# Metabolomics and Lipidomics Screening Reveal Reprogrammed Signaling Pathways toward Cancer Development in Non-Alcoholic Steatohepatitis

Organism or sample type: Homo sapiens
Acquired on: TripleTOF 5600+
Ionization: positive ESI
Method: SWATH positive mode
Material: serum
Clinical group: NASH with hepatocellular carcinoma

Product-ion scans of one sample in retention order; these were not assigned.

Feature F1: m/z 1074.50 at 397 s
112.8942 : 18; 674.4628 : 18; 963.4465 : 21; 1037.4945 : 22; 1050.5723 : 22
1052.5139 : 22; 1054.0356 : 22; 1056.1365 : 22; 1056.3660 : 22; 1059.3608 : 22
1060.6910 : 25; 1063.4392 : 91; 1064.4392 : 22; 1064.4994 : 22; 1064.9822 : 100
1066.5342 : 34; 1067.0046 : 22; 1067.8674 : 55; 1068.0751 : 98; 1068.4669 : 34
1068.8800 : 25; 1072.1128 : 70

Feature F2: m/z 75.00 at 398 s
51.0230 : 2; 52.0272 : 2; 53.0008 : 7; 53.0356 : 5; 54.0003 : 3
55.0527 : 8; 56.0493 : 5; 57.0314 : 2; 58.0323 : 3; 59.0483 : 100
60.0464 : 15; 60.9884 : 2; 61.0286 : 11; 61.0403 : 2; 63.9969 : 2
65.0382 : 4; 67.0524 : 2; 69.0433 : 13; 70.0648 : 8; 72.0434 : 6
72.0811 : 4; 73.0603 : 2

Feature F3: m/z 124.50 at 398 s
55.0530 : 20; 58.0271 : 9; 58.0642 : 60; 59.0488 : 40; 59.0720 : 13
65.0368 : 26; 67.0538 : 14; 70.0634 : 12; 72.0796 : 12; 73.0628 : 24
77.0369 : 9; 79.0512 : 12; 89.0552 : 7; 91.0528 : 18; 93.0564 : 11
106.0649 : 11; 107.0783 : 9; 108.0790 : 10; 109.0088 : 8; 111.0478 : 9
114.0681 : 19; 114.0901 : 34; 118.0861 : 100; 119.0892 : 7; 120.0826 : 7
121.0300 : 21; 121.0909 : 7; 122.0920 : 9

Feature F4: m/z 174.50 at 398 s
69.0710 : 28; 70.0657 : 50; 72.0816 : 30; 73.0654 : 45; 81.0698 : 36
84.9593 : 35; 91.0541 : 38; 103.0500 : 38; 107.0510 : 32; 112.1144 : 37
119.0770 : 30; 120.0820 : 85; 121.0980 : 29; 127.0387 : 38; 130.0697 : 32
133.0651 : 44; 135.0448 : 93; 135.0953 : 35; 143.0734 : 39; 146.0602 : 61
149.0254 : 100; 150.0544 : 33; 157.0825 : 44; 158.0966 : 28; 162.1142 : 59
163.0402 : 74; 164.0408 : 41; 170.0981 : 41

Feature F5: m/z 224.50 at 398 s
93.0697 : 6; 103.0525 : 18; 118.0618 : 11; 119.0753 : 4; 120.0800 : 100
121.0841 : 14; 129.0575 : 5; 131.0479 : 16; 136.0745 : 8; 143.0726 : 5
144.0801 : 6; 145.0980 : 5; 146.0596 : 20; 149.0235 : 16; 149.0589 : 13
159.0888 : 5; 161.1066 : 23; 165.0540 : 7; 166.0839 : 14; 173.0843 : 5
188.0699 : 26; 189.0746 : 5; 205.1576 : 24; 207.1124 : 94; 208.1166 : 20
217.1051 : 5; 219.1745 : 4; 220.1806 : 9

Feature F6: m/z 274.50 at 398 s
89.0598 : 79; 98.0581 : 4; 103.0389 : 5; 120.0790 : 7; 121.0277 : 4
133.0857 : 78; 134.0883 : 5; 136.0607 : 9; 149.0227 : 100; 150.0241 : 9
151.0981 : 5; 152.1071 : 12; 166.0867 : 7; 170.1112 : 4; 175.0901 : 4
177.1116 : 43; 178.1136 : 3; 195.1216 : 14; 205.0849 : 5; 221.1380 : 9
235.1096 : 4; 237.1601 : 10; 239.1488 : 13; 251.1401 : 5; 253.1416 : 4
255.1699 : 12; 261.1418 : 4; 265.1642 : 4

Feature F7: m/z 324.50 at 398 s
87.0445 : 5; 89.0592 : 37; 103.0391 : 14; 131.0682 : 6; 133.0849 : 32
134.0879 : 5; 163.0958 : 4; 175.0953 : 5; 177.1104 : 17; 191.0909 : 4
195.1201 : 4; 239.1470 : 4; 251.1432 : 7; 265.1289 : 5; 279.1403 : 6
283.1733 : 61; 284.1769 : 24; 285.1771 : 4; 297.1531 : 36; 298.1569 : 9
300.2006 : 6; 305.1563 : 71; 306.1571 : 14; 314.1779 : 7; 319.1335 : 19
320.1364 : 5; 321.1290 : 100; 322.1315 : 23

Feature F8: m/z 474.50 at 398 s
147.0652 : 13; 221.0808 : 18; 295.1081 : 12; 341.0200 : 36; 342.0187 : 14
343.0212 : 12; 416.2290 : 10; 429.0851 : 27; 430.0951 : 12; 431.0815 : 12
443.2118 : 14; 445.1169 : 39; 446.1155 : 13; 447.1170 : 13; 450.1953 : 10
451.2104 : 79; 452.2186 : 16; 453.1785 : 19; 457.2245 : 12; 459.1776 : 12
461.2712 : 20; 462.1625 : 19; 464.2274 : 11; 465.1906 : 29; 466.2013 : 10
467.1875 : 100; 468.1904 : 24; 469.1788 : 20

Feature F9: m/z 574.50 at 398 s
505.3047 : 15; 527.2807 : 7; 543.2553 : 10; 551.2159 : 10; 551.2960 : 9
551.5104 : 7; 552.3194 : 10; 553.2454 : 12; 555.2087 : 15; 555.2686 : 11
556.2970 : 15; 557.2409 : 22; 559.2467 : 33; 559.3080 : 16; 560.2511 : 6
560.3312 : 6; 561.2656 : 100; 562.2714 : 27; 563.2716 : 22; 564.2814 : 13
565.2377 : 9; 568.5244 : 8; 569.1715 : 8; 569.2363 : 8; 570.3270 : 7
571.2357 : 27; 571.3354 : 7; 572.2875 : 12

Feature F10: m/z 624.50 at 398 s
281.0457 : 15; 355.0663 : 61; 356.0698 : 30; 357.0676 : 18; 545.2916 : 11
600.3887 : 15; 601.2143 : 13; 605.2161 : 17; 605.3668 : 11; 606.3445 : 24
608.3137 : 14; 610.1841 : 100; 610.3190 : 44; 611.1964 : 61; 611.2901 : 14
612.1883 : 47; 612.3300 : 21; 613.1783 : 18; 613.2550 : 26; 614.2668 : 16
614.3722 : 28; 615.1967 : 12; 615.2500 : 12; 616.3664 : 27; 617.2330 : 14
617.3753 : 19; 618.3231 : 14; 618.3984 : 15

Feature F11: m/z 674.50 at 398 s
221.0792 : 29; 321.1332 : 36; 355.0715 : 34; 429.0878 : 60; 628.4755 : 28
651.2399 : 30; 652.3254 : 31; 653.2357 : 34; 653.3727 : 100; 654.3461 : 57
655.3221 : 57; 655.3739 : 37; 656.3420 : 69; 657.2504 : 43; 657.3779 : 27
658.4206 : 29; 659.2350 : 31; 659.4163 : 30; 661.3219 : 54; 662.2666 : 33
665.2296 : 29; 665.3581 : 27; 667.3738 : 29; 668.2700 : 26; 669.3419 : 52
670.3452 : 46; 671.3571 : 35; 672.3461 : 71

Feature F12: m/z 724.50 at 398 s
286.1404 : 24; 357.1033 : 27; 565.2454 : 27; 614.7790 : 46; 634.3164 : 35
663.2932 : 34; 663.3696 : 24; 701.3702 : 30; 702.2992 : 40; 702.3758 : 34
704.3679 : 30; 706.2782 : 40; 706.4020 : 25; 710.4390 : 37; 710.6030 : 40
712.3298 : 35; 712.5862 : 25; 713.3630 : 30; 714.3596 : 55; 715.3309 : 85
716.3156 : 62; 717.2738 : 53; 718.3359 : 43; 718.3623 : 78; 719.3314 : 100
720.3618 : 30; 720.4831 : 25; 722.6530 : 28

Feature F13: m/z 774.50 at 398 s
281.0496 : 34; 305.1646 : 20; 321.1293 : 53; 483.3495 : 19; 519.1953 : 16
623.2960 : 18; 750.4659 : 85; 751.4530 : 79; 752.4578 : 35; 754.8747 : 30
757.4144 : 24; 757.4897 : 36; 757.8179 : 36; 758.2255 : 75; 758.3669 : 24
759.2159 : 70; 759.4271 : 32; 760.2332 : 26; 761.3079 : 32; 763.3238 : 18
764.3096 : 28; 764.4538 : 38; 765.4296 : 24; 766.4412 : 100; 767.4084 : 60
769.3801 : 34; 771.3656 : 24; 772.4872 : 26

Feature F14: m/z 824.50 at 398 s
112.8938 : 39; 114.8918 : 29; 355.0787 : 55; 687.1376 : 33; 801.4405 : 36
801.7255 : 57; 802.3774 : 100; 803.3443 : 29; 803.4030 : 32; 804.4136 : 32
806.4148 : 43; 807.0726 : 29; 807.3535 : 29; 809.3370 : 76; 810.3417 : 29
810.4140 : 36; 812.4133 : 43; 812.6871 : 50; 813.4078 : 36; 813.5206 : 36
816.3541 : 43; 819.4000 : 87; 820.3102 : 58; 820.3762 : 33; 820.5282 : 29
820.8680 : 36; 821.4265 : 29; 822.2848 : 29

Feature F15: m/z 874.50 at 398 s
112.8935 : 16; 579.5266 : 29; 594.5359 : 19; 605.5522 : 16; 668.4647 : 17
778.2242 : 21; 838.2686 : 22; 851.8035 : 25; 852.7884 : 46; 856.3998 : 18
856.4389 : 16; 858.6633 : 32; 859.9013 : 22; 861.5264 : 100; 862.4249 : 16
862.5406 : 52; 863.5056 : 32; 863.6100 : 26; 864.2928 : 48; 864.8213 : 29
866.3444 : 24; 866.9056 : 16; 868.0475 : 16; 868.4572 : 26; 869.4218 : 19
871.3229 : 16; 871.3812 : 16; 871.9191 : 19

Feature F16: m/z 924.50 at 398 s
900.6838 : 37; 902.7067 : 47; 902.8254 : 25; 902.9358 : 25; 903.3687 : 25
903.5045 : 31; 904.3409 : 37; 905.5673 : 38; 906.2502 : 100; 906.4443 : 25
908.2281 : 28; 908.2593 : 31; 908.7503 : 25; 908.8610 : 25; 909.2541 : 38
909.4571 : 47; 910.2409 : 25; 911.2297 : 25; 912.1136 : 28; 912.3469 : 79
914.5237 : 25; 916.4123 : 25; 918.3200 : 25; 918.4313 : 25; 919.4613 : 41
921.4381 : 25; 922.0341 : 50; 922.5016 : 25

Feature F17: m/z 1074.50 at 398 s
878.2751 : 72; 1009.6802 : 39; 1019.0987 : 39; 1031.9786 : 39; 1056.4109 : 39
1058.0181 : 49; 1059.0417 : 69; 1061.4338 : 49; 1062.8375 : 49; 1063.3073 : 40
1063.4741 : 95; 1063.8086 : 60; 1064.0165 : 40; 1064.5156 : 69; 1064.8038 : 70
1066.2288 : 50; 1066.5148 : 40; 1067.2804 : 50; 1067.4742 : 40; 1068.0557 : 79
1068.2810 : 40; 1068.4775 : 100; 1068.6852 : 40

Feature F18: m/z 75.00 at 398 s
50.0136 : 3; 51.0233 : 1; 53.0018 : 15; 53.0379 : 5; 54.0024 : 3
55.0542 : 4; 56.0518 : 3; 57.0560 : 8; 58.0269 : 3; 58.0649 : 3
58.8741 : 2; 59.0498 : 100; 60.0448 : 7; 60.0820 : 2; 60.9873 : 2
61.0303 : 15; 65.0385 : 4; 67.0627 : 2; 68.0494 : 3; 69.0437 : 22
70.0655 : 11; 72.0808 : 2; 72.9385 : 2; 73.0656 : 1

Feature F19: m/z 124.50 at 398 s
55.0547 : 11; 58.0292 : 10; 58.0649 : 59; 59.0489 : 38; 59.0722 : 27
60.0483 : 6; 61.0374 : 6; 65.0389 : 13; 69.0702 : 8; 70.0651 : 18
72.0809 : 14; 73.0662 : 26; 77.0398 : 7; 79.0552 : 9; 81.0685 : 7
84.0826 : 7; 86.0615 : 6; 91.0545 : 13; 93.0630 : 9; 100.0766 : 8
107.0729 : 10; 109.0106 : 9; 110.0569 : 7; 114.0679 : 6; 114.0926 : 30
118.0866 : 100; 121.0297 : 12; 122.0986 : 7

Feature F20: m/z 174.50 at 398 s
69.0694 : 30; 70.0666 : 24; 73.0664 : 34; 93.0716 : 25; 103.0540 : 27
105.0715 : 25; 115.0563 : 31; 118.0642 : 30; 118.0869 : 34; 120.0820 : 60
129.0579 : 29; 133.0664 : 46; 135.0426 : 68; 135.1049 : 32; 137.0869 : 25
143.0724 : 28; 144.0737 : 27; 146.0597 : 47; 149.0228 : 100; 157.0818 : 26
158.0942 : 31; 159.0667 : 32; 160.0968 : 25; 161.0970 : 27; 162.1140 : 100
163.0397 : 53; 170.0983 : 26; 172.1032 : 33

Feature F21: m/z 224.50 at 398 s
77.0372 : 8; 79.0527 : 7; 91.0517 : 6; 93.0676 : 6; 103.0527 : 20
117.0612 : 5; 118.0628 : 15; 120.0793 : 100; 121.0828 : 13; 129.0664 : 6
131.0473 : 9; 136.0734 : 7; 144.0764 : 5; 145.0972 : 5; 146.0584 : 14
149.0205 : 17; 149.0583 : 9; 161.1037 : 15; 165.0542 : 7; 166.0840 : 9
188.0699 : 16; 205.0916 : 6; 205.1569 : 23; 206.1608 : 6; 207.1114 : 76
208.1145 : 13; 219.1733 : 6; 220.1821 : 9

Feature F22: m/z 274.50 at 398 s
89.0582 : 57; 120.0789 : 6; 121.0271 : 4; 133.0843 : 72; 134.0882 : 8
136.0603 : 9; 149.0224 : 100; 150.0247 : 14; 151.0963 : 5; 152.1042 : 11
166.0843 : 7; 175.0937 : 5; 177.1108 : 48; 195.1201 : 16; 205.0818 : 11
207.1159 : 6; 221.1382 : 7; 235.1150 : 4; 237.1576 : 10; 239.1470 : 18
251.1450 : 4; 253.1547 : 7; 255.1682 : 25; 256.1739 : 4; 261.1364 : 6
265.1543 : 7; 269.1490 : 5; 270.2778 : 4

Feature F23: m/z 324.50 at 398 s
89.0601 : 22; 103.0397 : 12; 131.0725 : 7; 133.0865 : 28; 134.0897 : 5
147.0672 : 6; 163.0976 : 5; 175.0986 : 6; 177.1125 : 21; 195.1241 : 6
239.1498 : 6; 251.1504 : 10; 265.1342 : 7; 279.1466 : 9; 283.1772 : 62
284.1800 : 30; 285.1830 : 7; 297.1575 : 47; 298.1608 : 11; 300.2030 : 8
305.1599 : 97; 306.1643 : 21; 311.1349 : 8; 314.1834 : 11; 319.1376 : 27
320.1385 : 10; 321.1336 : 100; 322.1371 : 29

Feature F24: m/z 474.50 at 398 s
147.0632 : 15; 221.0846 : 14; 281.0538 : 11; 295.1026 : 12; 305.1528 : 12
341.0154 : 52; 342.0180 : 17; 369.1194 : 18; 429.0897 : 37; 430.0889 : 22
443.2091 : 20; 445.1173 : 50; 446.1235 : 22; 451.2108 : 67; 452.2144 : 13
453.1718 : 20; 457.2315 : 15; 459.1657 : 11; 460.2440 : 12; 461.2774 : 17
462.1659 : 14; 462.2578 : 16; 463.1529 : 11; 464.2035 : 19; 465.1935 : 35
467.1863 : 100; 468.1899 : 17; 469.1858 : 24

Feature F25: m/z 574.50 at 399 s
504.3009 : 8; 505.3013 : 23; 506.3015 : 14; 509.2042 : 7; 527.2822 : 12
543.2518 : 8; 552.2164 : 9; 553.2169 : 8; 553.2567 : 13; 554.3109 : 7
555.2101 : 31; 555.4052 : 8; 556.3086 : 15; 557.2355 : 44; 558.2703 : 8
558.3582 : 7; 559.2609 : 62; 560.2625 : 12; 560.3074 : 11; 561.2664 : 100
562.2725 : 35; 563.2670 : 21; 564.2805 : 15; 565.2603 : 7; 569.2172 : 14
569.2694 : 8; 571.2321 : 32; 572.2913 : 31

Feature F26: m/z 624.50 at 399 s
221.0860 : 12; 281.0506 : 20; 295.1045 : 13; 355.0703 : 56; 356.0653 : 16
357.0710 : 21; 601.2365 : 16; 602.3350 : 13; 604.2864 : 12; 604.3622 : 18
608.2914 : 12; 609.3400 : 21; 610.1859 : 100; 610.3260 : 12; 611.1926 : 63
611.2892 : 22; 612.1818 : 56; 612.3287 : 13; 613.1863 : 18; 613.2469 : 15
614.3602 : 15; 615.2291 : 13; 615.2692 : 19; 616.3716 : 38; 617.2462 : 20
617.4031 : 19; 618.3923 : 12; 621.2223 : 15

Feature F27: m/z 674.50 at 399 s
321.1380 : 41; 429.0893 : 42; 430.0846 : 29; 649.2625 : 22; 650.3363 : 22
653.3639 : 30; 654.3452 : 88; 655.2598 : 30; 655.3539 : 37; 656.3562 : 56
657.2775 : 60; 657.6605 : 22; 658.4213 : 34; 659.2917 : 38; 659.4164 : 27
660.4012 : 22; 661.4446 : 20; 662.3232 : 26; 663.2221 : 19; 666.3186 : 22
666.4652 : 20; 667.4000 : 29; 668.3539 : 26; 668.4326 : 23; 669.3257 : 49
670.3381 : 100; 671.3327 : 48; 672.3142 : 51

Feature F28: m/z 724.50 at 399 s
112.8932 : 48; 281.0154 : 38; 523.4290 : 35; 683.3816 : 46; 701.3422 : 70
701.4413 : 100; 704.3235 : 60; 704.3692 : 34; 705.3290 : 61; 705.7191 : 34
706.4190 : 64; 708.3176 : 67; 709.2425 : 50; 710.2546 : 41; 710.3844 : 41
710.4572 : 50; 712.3439 : 51; 713.2272 : 34; 714.3644 : 37; 715.2981 : 54
716.3338 : 40; 717.3087 : 88; 718.3406 : 44; 719.3848 : 41; 720.2990 : 54
720.3755 : 61; 721.3893 : 34; 722.3317 : 81

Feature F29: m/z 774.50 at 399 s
321.1301 : 24; 493.4000 : 16; 658.4683 : 22; 750.4534 : 100; 751.4772 : 19
751.6577 : 29; 752.4650 : 41; 755.3651 : 32; 756.4927 : 42; 757.2900 : 17
757.3643 : 46; 758.2157 : 47; 758.5808 : 26; 759.2551 : 57; 760.1258 : 17
760.3754 : 18; 761.2598 : 28; 762.8186 : 20; 763.3597 : 35; 764.3683 : 18
764.4794 : 38; 765.3998 : 22; 766.4133 : 54; 766.5168 : 17; 766.6163 : 38
768.4637 : 28; 769.4058 : 56; 771.3417 : 18

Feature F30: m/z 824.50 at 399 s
112.8942 : 27; 355.0660 : 19; 356.0784 : 19; 505.1142 : 15; 551.4944 : 100
556.5383 : 16; 570.5095 : 24; 577.5302 : 20; 764.2858 : 19; 796.4520 : 36
801.3866 : 34; 801.8735 : 33; 804.7073 : 19; 805.7973 : 19; 806.3105 : 19
807.3603 : 26; 807.7039 : 22; 808.4805 : 19; 809.4454 : 53; 811.0976 : 19
812.3178 : 53; 812.3932 : 19; 814.4357 : 29; 814.9086 : 48; 817.4849 : 53
819.2739 : 71; 820.8947 : 44; 821.3132 : 19
